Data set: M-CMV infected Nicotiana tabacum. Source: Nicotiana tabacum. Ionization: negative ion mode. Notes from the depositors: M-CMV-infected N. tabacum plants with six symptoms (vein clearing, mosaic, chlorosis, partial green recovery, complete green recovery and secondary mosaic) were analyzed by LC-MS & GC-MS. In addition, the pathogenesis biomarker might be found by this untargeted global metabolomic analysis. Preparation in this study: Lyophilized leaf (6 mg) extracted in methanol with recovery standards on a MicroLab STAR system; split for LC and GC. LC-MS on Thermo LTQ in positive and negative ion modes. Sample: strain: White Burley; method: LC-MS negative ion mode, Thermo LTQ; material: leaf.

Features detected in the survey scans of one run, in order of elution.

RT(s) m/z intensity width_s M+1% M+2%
203 96.3 2.3e3 3 - -
203 385.0 1.5e3 4 30 -
203 371.0 6.5e2 7 - -
204 222.9 2.9e3 9 - -
204 439.3 2.6e3 4 - -
204 686.4 1.4e3 4 56 -
204 440.3 1.3e3 3 - -
204 285.3 8.2e2 5 - -
204 509.3 8.0e2 3 - -
204 314.2 7.3e2 7 - -
204 334.8 7.0e2 7 - -
204 374.3 6.7e2 5 - -
204 953.3 6.4e2 5 - -
204 685.2 1.8e3 2 - -
204 240.0 1.3e3 2 - -
204 301.2 8.5e2 2 - -
204 382.4 7.1e2 3 - -
204 590.6 7.1e2 8 54 -
205 316.2 8.3e2 3 - -
205 236.6 1.9e3 6 - -
205 228.2 1.4e3 9 - -
205 535.0 9.5e2 3 - -
205 474.4 9.3e2 5 - -
205 344.3 8.6e2 6 - -
205 258.5 8.4e2 3 - -
205 373.1 8.2e2 4 - -
206 819.4 2.2e3 3 34 -
206 488.4 1.6e3 7 - -
206 281.2 9.5e2 11 - -
206 684.2 8.4e2 7 - -
206 648.4 6.8e2 2 - -
206 979.1 1.6e3 3 41 -
206 490.5 9.1e2 2 - -
206 366.6 7.9e2 8 - -
207 244.9 5.0e3 2 - -
207 243.0 4.3e3 2 - -
207 921.1 1.2e3 3 66 -
207 569.4 9.4e2 4 - -
207 295.1 8.3e2 18 - -
207 979.3 7.9e2 4 85 -
207 431.5 6.2e2 7 - -
207 532.9 1.8e3 2 - -
207 709.5 1.3e3 5 - -
207 671.3 1.1e3 4 - -
207 510.3 6.2e2 8 - -
208 538.9 2.8e3 2 35 -
208 343.3 2.4e3 4 - -
208 836.6 2.1e3 4 - -
208 815.4 1.1e3 2 - -
208 479.2 9.8e2 2 - -
208 554.6 9.7e2 4 - -
208 495.0 8.9e2 6 52 -
208 493.1 8.0e2 3 - -
208 221.0 4.8e3 2 - -
208 477.0 3.4e3 2 - -
208 518.1 3.3e3 3 - -
208 775.5 3.1e3 2 41 -
208 249.2 2.5e3 3 - -
208 385.0 1.8e3 2 - -
208 387.2 1.6e3 3 - -
208 402.2 1.1e3 3 - -
208 369.1 9.5e2 2 - -
208 560.9 9.1e2 2 - -
208 954.5 8.9e2 3 85 -
208 933.4 8.3e2 3 - -
208 825.3 6.8e2 11 - -
208 584.5 6.4e2 6 - -
208 673.6 6.4e2 8 - -
209 417.3 1.6e3 2 44 -
209 252.1 1.1e3 3 - -
209 645.2 7.5e2 4 - -
209 464.4 6.4e2 4 - -
209 111.1 2.2e3 8 - -
209 608.1 9.0e2 3 - -
209 575.2 7.6e2 6 - -
209 502.0 7.5e2 5 - -
209 504.3 7.2e2 3 - -
209 803.5 6.8e2 5 - -
209 640.4 6.2e2 6 - -
210 519.2 4.9e3 2 31 21
210 516.5 1.0e3 3 - -
210 749.3 7.9e2 2 - -
210 455.3 2.0e3 2 - -
210 355.1 1.4e3 3 - -
210 517.3 1.1e3 5 - -
210 381.2 1.1e3 3 - -
210 600.3 9.6e2 4 - -
210 520.1 9.1e2 3 - -
210 710.5 8.0e2 6 - -
210 515.7 6.5e2 10 - -
211 601.1 3.5e3 3 32 25
211 266.5 1.4e3 4 - -
211 393.2 7.2e2 1 - -
211 549.3 2.9e3 3 33 -
211 96.4 2.4e3 4 - -
211 684.4 1.7e3 2 65 -
211 307.0 8.9e2 14 - -
211 270.1 8.8e2 23 - -
211 362.8 6.5e2 4 - -
212 160.2 1.9e3 10 - -
212 258.8 1.2e3 2 - -
212 317.8 9.3e2 3 - -
212 625.2 9.1e2 3 - -
212 334.4 8.2e2 13 - -
212 325.1 7.6e2 6 - -
212 391.0 7.4e2 9 - -
212 323.1 7.0e2 6 - -
212 465.3 6.5e2 4 - -
212 218.1 6.2e2 21 - -
212 486.4 2.1e3 3 - -
212 647.3 1.3e3 2 - -
212 345.0 7.5e2 4 - -
212 264.1 7.4e2 6 - -
212 272.2 7.0e2 5 - -
212 372.1 6.6e2 5 - -
213 299.3 3.8e3 2 - -
213 343.2 2.4e3 2 29 -
213 154.1 2.2e3 3 - -
213 442.3 1.4e3 4 - -
213 372.5 9.2e2 6 - -
213 884.4 2.6e3 2 - -
213 192.3 1.2e3 3 - -
213 454.8 1.1e3 7 - -
213 238.3 8.7e2 10 - -
213 357.1 8.1e2 12 - -
214 206.2 1.4e3 7 - -
214 261.0 9.7e2 8 - -
214 240.0 9.3e2 6 - -
214 534.3 7.3e2 14 - -
214 429.3 7.0e2 8 - -
214 693.4 6.3e2 4 - -
215 411.1 1.5e3 3 - -
215 369.3 1.3e3 3 - -
215 509.5 1.1e3 4 - -
215 573.4 9.7e2 2 - -
215 436.3 8.0e2 5 - -
215 169.1 4.8e3 2 - -
215 519.1 2.3e3 5 41 -
215 507.5 1.6e3 3 - -
215 286.3 1.2e3 3 - -
215 607.6 6.7e2 7 - -
215 417.4 6.5e2 3 - -
215 731.2 6.4e2 2 - -
215 287.0 6.4e2 9 - -
215 500.4 6.3e2 2 - -
216 431.3 5.4e3 2 - -
216 490.4 5.2e3 3 40 -
216 518.9 4.3e3 3 22 -
216 222.2 1.7e3 11 - -
216 851.3 1.2e3 5 - -
216 623.3 9.9e2 7 - -
216 356.7 9.1e2 5 - -
216 687.4 6.6e2 4 - -
216 239.0 4.1e3 2 - -
216 299.2 2.6e3 2 33 -
216 652.3 2.1e3 2 53 -
216 449.3 1.7e3 2 36 -
216 608.5 9.7e2 2 - -
216 282.3 7.4e2 5 - -
216 495.1 6.2e2 7 - -
217 835.4 4.6e3 2 53 29
217 535.3 3.7e3 2 27 -
217 983.4 2.0e3 7 63 24
217 373.0 1.8e3 2 30 -
217 466.9 6.5e2 4 - -
217 327.2 1.2e3 3 - -
217 451.3 1.2e3 2 - -
217 236.3 1.1e3 3 - -
217 704.8 7.6e2 3 - -
217 574.4 7.2e2 6 - -
217 441.0 7.1e2 7 - -
217 668.7 6.7e2 12 - -
217 390.1 6.2e2 7 - -
218 250.8 2.4e3 10 - -
218 266.5 1.3e3 1 - -
218 803.5 9.7e2 6 64 -
218 453.8 6.8e2 3 - -
218 565.5 6.6e2 6 - -
218 579.2 1.4e3 4 - -
218 281.2 1.1e3 11 - -
218 852.4 1.0e3 6 - -
218 323.2 6.4e2 13 - -
218 671.8 6.4e2 5 - -
219 86.2 1.7e3 15 - -
219 455.8 1.3e3 2 - -
219 315.2 1.2e3 2 - -
219 331.2 1.1e3 3 - -
219 393.3 1.1e3 2 - -
219 391.2 9.0e2 3 - -
219 642.3 7.3e2 1 - -
219 492.5 6.7e2 8 - -
219 485.0 6.7e2 11 - -
219 503.2 6.5e2 7 - -
219 565.1 6.4e2 3 - -
219 578.3 6.4e2 9 - -
219 228.2 3.9e3 2 - -
219 250.4 2.7e3 8 - -
219 215.2 2.0e3 2 - -
219 542.8 1.8e3 4 - -
219 601.2 1.6e3 2 - -
